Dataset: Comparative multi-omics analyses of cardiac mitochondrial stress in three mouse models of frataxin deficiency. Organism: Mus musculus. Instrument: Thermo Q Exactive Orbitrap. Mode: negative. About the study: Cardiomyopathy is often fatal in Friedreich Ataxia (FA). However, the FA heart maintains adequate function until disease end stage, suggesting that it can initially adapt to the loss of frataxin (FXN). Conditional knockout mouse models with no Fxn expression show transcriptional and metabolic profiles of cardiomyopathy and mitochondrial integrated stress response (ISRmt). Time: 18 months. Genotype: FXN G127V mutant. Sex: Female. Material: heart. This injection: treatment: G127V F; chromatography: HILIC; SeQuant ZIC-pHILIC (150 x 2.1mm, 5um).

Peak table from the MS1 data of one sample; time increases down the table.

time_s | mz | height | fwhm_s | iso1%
758 | 684.830 | 6.6e4 | 9 | -
758 | 398.886 | 3.7e4 | 9 | -
758 | 301.080 | 3.5e4 | 7 | -
758 | 181.051 | 1.6e4 | 10 | -
759 | 610.798 | 1.1e5 | 14 | -
759 | 334.880 | 1.0e5 | 16 | -
759 | 489.041 | 6.3e4 | 16 | -
759 | 236.978 | 6.2e4 | 16 | -
759 | 117.038 | 5.0e4 | 76 | -
759 | 102.028 | 4.2e4 | 319 | -
759 | 140.976 | 3.7e4 | 10 | -
759 | 139.999 | 2.6e4 | 31 | -
759 | 112.987 | 2.4e4 | 54 | -
759 | 215.002 | 1.5e4 | 10 | -
760 | 420.021 | 1.4e5 | 10 | -
760 | 156.991 | 1.3e5 | 16 | -
760 | 134.943 | 1.2e5 | 16 | -
760 | 338.988 | 9.6e4 | 14 | -
760 | 96.994 | 7.2e4 | 11 | -
760 | 118.025 | 5.6e4 | 11 | -
760 | 323.048 | 4.5e4 | 11 | -
760 | 686.051 | 4.2e4 | 7 | -
760 | 238.981 | 3.9e4 | 9 | -
760 | 165.067 | 3.9e4 | 294 | -
760 | 215.999 | 3.1e4 | 10 | -
762 | 194.954 | 1.1e5 | 12 | -
762 | 576.897 | 8.3e4 | 12 | -
762 | 163.040 | 5.0e4 | 296 | -
762 | 96.975 | 4.9e4 | 15 | -
762 | 223.001 | 4.7e4 | 14 | -
762 | 100.040 | 4.3e4 | 184 | -
762 | 748.906 | 4.1e4 | 11 | -
762 | 194.961 | 3.2e4 | 5 | -
762 | 162.077 | 2.8e4 | 89 | -
763 | 326.110 | 1.5e5 | 245 | -
763 | 302.967 | 8.5e4 | 10 | -
763 | 154.014 | 7.2e4 | 352 | -
763 | 320.978 | 6.1e4 | 10 | -
763 | 204.991 | 5.9e4 | 11 | -
763 | 241.012 | 5.6e4 | 19 | -
763 | 96.974 | 5.3e4 | 15 | -
763 | 121.040 | 2.8e4 | 39 | -
764 | 261.037 | 5.1e4 | 15 | -
764 | 189.030 | 4.5e4 | 297 | -
764 | 202.072 | 4.4e4 | 28 | -
764 | 254.959 | 4.3e4 | 48 | -
764 | 198.959 | 2.5e4 | 48 | -
764 | 359.015 | 2.2e4 | 6 | -
764 | 144.045 | 2.0e4 | 14 | -
765 | 552.953 | 1.6e5 | 18 | -
765 | 221.067 | 7.3e4 | 24 | -
765 | 672.912 | 6.0e4 | 24 | -
765 | 380.944 | 3.4e4 | 14 | -
765 | 640.973 | 2.5e4 | 22 | -
765 | 259.130 | 2.3e4 | 8 | -
765 | 157.036 | 2.2e4 | 78 | -
765 | 98.036 | 2.2e4 | 42 | -
767 | 574.935 | 1.4e5 | 24 | -
767 | 135.945 | 1.2e5 | 24 | -
767 | 478.921 | 1.1e5 | 15 | -
767 | 542.997 | 9.4e4 | 15 | -
767 | 650.929 | 6.7e4 | 15 | -
767 | 138.980 | 4.2e4 | 30 | -
767 | 190.026 | 2.3e4 | 38 | -
767 | 89.252 | 1.6e4 | 10 | -
768 | 137.940 | 4.8e4 | 24 | -
768 | 501.041 | 3.6e4 | 11 | -
768 | 327.114 | 2.4e4 | 78 | -
768 | 139.023 | 2.4e4 | 7 | -
768 | 257.007 | 2.1e4 | 15 | -
769 | 178.014 | 4.9e4 | 416 | -
769 | 128.040 | 2.9e4 | 10 | -
769 | 364.985 | 2.9e4 | 15 | -
769 | 168.066 | 2.7e4 | 323 | -
769 | 111.045 | 2.3e4 | 39 | -
769 | 456.924 | 1.8e4 | 15 | -
769 | 181.091 | 1.8e4 | 9 | -
769 | 122.976 | 1.5e4 | 11 | -
770 | 173.129 | 4.2e4 | 16 | -
770 | 289.115 | 3.7e4 | 11 | -
770 | 770.888 | 3.0e4 | 15 | -
770 | 182.009 | 2.7e4 | 33 | -
770 | 96.960 | 2.5e4 | 20 | -
772 | 715.005 | 4.9e4 | 15 | -
772 | 259.041 | 3.7e4 | 9 | -
772 | 451.049 | 3.3e4 | 13 | -
772 | 385.606 | 3.3e4 | 6 | -
772 | 469.060 | 2.2e4 | 10 | -
772 | 143.054 | 2.2e4 | 33 | -
772 | 188.035 | 2.1e4 | 53 | -
773 | 617.028 | 1.7e5 | 15 | -
773 | 779.081 | 7.6e4 | 13 | 30
773 | 801.063 | 4.6e4 | 13 | -
773 | 629.134 | 3.9e4 | 15 | -
773 | 192.023 | 3.7e4 | 13 | -
773 | 467.044 | 3.5e4 | 15 | -
773 | 834.963 | 3.3e4 | 15 | -
773 | 163.004 | 2.9e4 | 105 | -
773 | 178.884 | 2.7e4 | 25 | -
773 | 259.134 | 2.7e4 | 15 | -
773 | 429.020 | 2.6e4 | 17 | -
773 | 160.025 | 2.2e4 | 29 | -
773 | 527.038 | 2.0e4 | 16 | -
774 | 639.011 | 1.1e5 | 15 | -
774 | 358.948 | 8.7e4 | 18 | -
774 | 736.988 | 8.1e4 | 14 | -
774 | 341.025 | 7.4e4 | 15 | -
774 | 199.001 | 4.8e4 | 16 | -
774 | 431.036 | 4.4e4 | 19 | -
774 | 899.038 | 3.1e4 | 6 | -
774 | 162.056 | 2.0e4 | 291 | -
774 | 856.944 | 2.0e4 | 10 | -
774 | 241.217 | 2.0e4 | 11 | -
775 | 549.063 | 3.5e4 | 10 | -
775 | 170.997 | 3.3e4 | 27 | -
775 | 281.004 | 2.7e4 | 14 | -
775 | 128.040 | 2.6e4 | 21 | -
775 | 190.051 | 2.2e4 | 296 | -
775 | 347.059 | 1.8e4 | 5 | -
775 | 135.056 | 1.7e4 | 17 | -
775 | 231.006 | 1.5e4 | 10 | -
777 | 378.981 | 1.7e5 | 20 | -
777 | 541.034 | 7.5e4 | 15 | -
777 | 222.008 | 2.9e4 | 13 | -
777 | 185.118 | 2.4e4 | 38 | -
778 | 289.033 | 1.2e5 | 13 | -
778 | 197.895 | 5.1e4 | 24 | -
778 | 387.010 | 4.8e4 | 14 | -
778 | 694.893 | 2.5e4 | 27 | -
778 | 190.966 | 2.4e4 | 63 | -
778 | 194.900 | 2.4e4 | 24 | -
778 | 128.072 | 2.3e4 | 28 | -
778 | 125.047 | 2.0e4 | 90 | -
778 | 155.010 | 1.6e4 | 27 | -
778 | 112.047 | 1.5e4 | 12 | -
779 | 207.014 | 1.5e5 | 23 | -
779 | 498.940 | 2.8e4 | 18 | -
779 | 337.995 | 2.1e4 | 9 | -
779 | 80.975 | 1.9e4 | 19 | -
779 | 275.017 | 1.9e4 | 5 | -
779 | 89.046 | 1.7e4 | 29 | -
779 | 106.041 | 1.5e4 | 23 | -
780 | 240.018 | 1.3e5 | 13 | -
780 | 314.019 | 5.0e4 | 17 | -
780 | 115.015 | 4.6e4 | 294 | -
780 | 137.987 | 4.5e4 | 28 | -
780 | 250.002 | 3.4e4 | 12 | -
780 | 596.917 | 3.1e4 | 23 | -
780 | 128.040 | 2.6e4 | 64 | -
780 | 163.051 | 2.4e4 | 291 | -
780 | 176.046 | 2.1e4 | 22 | -
780 | 154.975 | 2.0e4 | 10 | -
780 | 172.025 | 1.9e4 | 24 | -
780 | 191.046 | 1.8e4 | 30 | -
780 | 148.044 | 1.6e4 | 23 | -
780 | 180.041 | 1.6e4 | 6 | -
782 | 254.913 | 7.5e4 | 13 | -
782 | 134.895 | 4.6e4 | 19 | -
782 | 210.008 | 3.8e4 | 10 | -
782 | 121.041 | 3.0e4 | 284 | -
782 | 200.980 | 1.6e4 | 10 | -
782 | 227.033 | 1.6e4 | 8 | -
782 | 157.033 | 1.5e4 | 14 | -
783 | 177.048 | 2.4e4 | 13 | -
783 | 153.067 | 1.7e4 | 17 | -
783 | 127.076 | 1.6e4 | 39 | -
783 | 205.025 | 1.6e4 | 26 | -
784 | 150.001 | 3.3e4 | 10 | -
784 | 630.818 | 2.4e4 | 8 | -
784 | 153.056 | 2.2e4 | 37 | -
784 | 164.994 | 1.8e4 | 13 | -
784 | 105.038 | 1.7e4 | 13 | -
786 | 298.931 | 2.8e4 | 19 | -
786 | 125.900 | 2.7e4 | 6 | -
786 | 154.928 | 2.5e4 | 14 | -
786 | 404.053 | 1.7e4 | 8 | -
786 | 193.062 | 1.6e4 | 5 | -
786 | 330.870 | 1.6e4 | 12 | -
787 | 686.122 | 9.3e4 | 13 | 27
787 | 336.887 | 7.4e4 | 14 | -
787 | 198.918 | 6.5e4 | 15 | -
787 | 532.842 | 4.4e4 | 12 | -
787 | 201.136 | 3.4e4 | 17 | -
787 | 260.976 | 2.9e4 | 15 | -
787 | 412.869 | 2.8e4 | 22 | -
787 | 414.858 | 2.1e4 | 12 | -
787 | 117.075 | 1.8e4 | 28 | -
787 | 554.822 | 1.8e4 | 6 | -
787 | 308.057 | 1.8e4 | 8 | -
787 | 131.054 | 1.8e4 | 39 | -
787 | 129.970 | 1.6e4 | 9 | -
787 | 359.159 | 1.5e4 | 9 | -
788 | 342.557 | 7.8e4 | 15 | 28
788 | 127.004 | 7.2e4 | 391 | -
788 | 434.864 | 6.2e4 | 12 | -
788 | 146.013 | 2.6e4 | 175 | -
788 | 172.098 | 2.1e4 | 176 | -
788 | 181.091 | 2.1e4 | 27 | -
790 | 349.022 | 4.1e4 | 16 | -
790 | 171.041 | 1.9e4 | 31 | -
